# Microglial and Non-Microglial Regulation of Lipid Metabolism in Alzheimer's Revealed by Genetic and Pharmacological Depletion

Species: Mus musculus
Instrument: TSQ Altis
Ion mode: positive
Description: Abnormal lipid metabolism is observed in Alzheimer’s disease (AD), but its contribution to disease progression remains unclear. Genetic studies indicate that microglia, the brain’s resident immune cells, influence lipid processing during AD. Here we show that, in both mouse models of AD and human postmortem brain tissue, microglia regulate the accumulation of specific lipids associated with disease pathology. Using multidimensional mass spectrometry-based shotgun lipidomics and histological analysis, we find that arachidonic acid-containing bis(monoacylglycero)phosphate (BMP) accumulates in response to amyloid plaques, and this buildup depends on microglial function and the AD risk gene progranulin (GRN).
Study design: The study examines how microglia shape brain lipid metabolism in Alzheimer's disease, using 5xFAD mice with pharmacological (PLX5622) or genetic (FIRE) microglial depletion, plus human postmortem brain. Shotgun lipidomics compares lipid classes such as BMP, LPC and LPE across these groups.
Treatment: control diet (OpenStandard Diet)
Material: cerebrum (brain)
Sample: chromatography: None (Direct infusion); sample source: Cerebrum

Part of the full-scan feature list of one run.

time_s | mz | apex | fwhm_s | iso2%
350 | 718.5 | 1.2e5 | 22 | -
350 | 821.2 | 1.2e5 | 5 | -
350 | 933.0 | 1.1e5 | 9 | -
350 | 896.9 | 8.4e4 | 10 | -
350 | 602.9 | 8.3e4 | 9 | -
350 | 714.2 | 8.3e4 | 10 | -
350 | 910.6 | 7.6e4 | 14 | -
350 | 845.1 | 7.1e4 | 10 | -
350 | 948.5 | 7.1e4 | 14 | -
350 | 875.3 | 5.9e4 | 6 | -
351 | 847.3 | 1.1e5 | 6 | -
351 | 634.2 | 1.1e5 | 11 | -
351 | 870.3 | 1.1e5 | 6 | -
351 | 992.7 | 8.2e4 | 19 | -
351 | 924.6 | 7.3e4 | 16 | -
351 | 961.3 | 6.8e4 | 7 | -
352 | 899.2 | 1.1e5 | 6 | -
352 | 872.7 | 1.0e5 | 6 | -
352 | 983.4 | 7.9e4 | 22 | -
352 | 941.3 | 7.2e4 | 3 | -
353 | 628.0 | 1.1e5 | 6 | -
353 | 685.0 | 9.9e4 | 11 | -
353 | 956.9 | 9.8e4 | 14 | -
353 | 720.4 | 9.4e4 | 6 | -
353 | 635.9 | 8.3e4 | 7 | -
353 | 922.7 | 8.1e4 | 12 | -
353 | 938.2 | 8.0e4 | 6 | -
353 | 976.4 | 6.9e4 | 5 | -
354 | 612.9 | 1.2e5 | 8 | -
354 | 942.9 | 1.0e5 | 10 | -
354 | 704.1 | 6.5e4 | 8 | -
354 | 644.6 | 1.1e5 | 8 | -
354 | 634.6 | 1.0e5 | 10 | -
354 | 727.7 | 9.9e4 | 9 | -
354 | 882.1 | 9.9e4 | 15 | -
354 | 656.4 | 9.8e4 | 14 | -
354 | 678.9 | 9.1e4 | 3 | -
354 | 979.0 | 6.4e4 | 9 | -
355 | 712.8 | 1.2e5 | 6 | -
355 | 825.6 | 1.2e5 | 27 | -
355 | 661.3 | 1.2e5 | 10 | -
355 | 728.7 | 1.1e5 | 10 | -
355 | 662.7 | 1.1e5 | 6 | -
355 | 893.3 | 8.7e4 | 10 | -
355 | 866.3 | 8.6e4 | 12 | -
355 | 953.5 | 6.1e4 | 7 | -
356 | 733.7 | 1.2e5 | 3 | -
356 | 901.6 | 1.2e5 | 8 | -
356 | 715.2 | 1.2e5 | 11 | -
356 | 956.2 | 1.1e5 | 8 | -
356 | 672.8 | 1.1e5 | 15 | -
356 | 915.2 | 1.1e5 | 22 | -
356 | 964.6 | 1.0e5 | 14 | -
356 | 919.3 | 9.0e4 | 6 | -
357 | 871.5 | 1.2e5 | 10 | -
357 | 667.8 | 8.3e4 | 5 | -
357 | 973.0 | 8.3e4 | 16 | -
357 | 945.4 | 8.1e4 | 10 | -
358 | 824.5 | 1.2e5 | 6 | -
358 | 702.2 | 1.2e5 | 11 | -
358 | 990.6 | 1.1e5 | 6 | -
358 | 719.2 | 1.1e5 | 6 | -
358 | 654.7 | 1.0e5 | 18 | -
358 | 610.2 | 9.6e4 | 13 | -
358 | 853.3 | 1.1e5 | 16 | -
358 | 825.3 | 1.0e5 | 4 | -
358 | 923.1 | 1.0e5 | 5 | -
358 | 628.3 | 9.8e4 | 32 | -
358 | 995.1 | 9.7e4 | 7 | -
359 | 923.9 | 1.1e5 | 10 | -
359 | 997.9 | 9.9e4 | 18 | -
359 | 996.9 | 8.8e4 | 6 | -
359 | 895.3 | 8.7e4 | 6 | -
360 | 979.6 | 1.2e5 | 5 | -
360 | 921.4 | 1.0e5 | 11 | -
360 | 932.3 | 8.9e4 | 12 | -
360 | 928.6 | 7.9e4 | 10 | -
360 | 975.4 | 7.2e4 | 15 | -
360 | 986.5 | 7.1e4 | 8 | -
361 | 618.3 | 1.2e5 | 10 | -
361 | 862.8 | 1.1e5 | 18 | -
361 | 727.7 | 1.1e5 | 7 | -
361 | 982.6 | 1.0e5 | 6 | -
361 | 950.7 | 1.0e5 | 33 | -
361 | 931.5 | 9.4e4 | 30 | -
361 | 989.2 | 7.5e4 | 8 | -
362 | 652.9 | 1.1e5 | 15 | -
362 | 729.2 | 1.1e5 | 6 | -
362 | 663.1 | 1.1e5 | 6 | -
362 | 909.6 | 1.1e5 | 20 | -
362 | 912.0 | 1.0e5 | 19 | -
362 | 906.6 | 9.9e4 | 24 | -
362 | 886.4 | 8.3e4 | 6 | -
362 | 993.2 | 6.0e4 | 10 | -
362 | 884.9 | 1.2e5 | 23 | -
362 | 660.9 | 1.1e5 | 8 | -
362 | 991.1 | 9.5e4 | 10 | -
362 | 858.2 | 8.6e4 | 4 | -
362 | 994.1 | 8.5e4 | 14 | -
362 | 950.2 | 8.3e4 | 11 | -
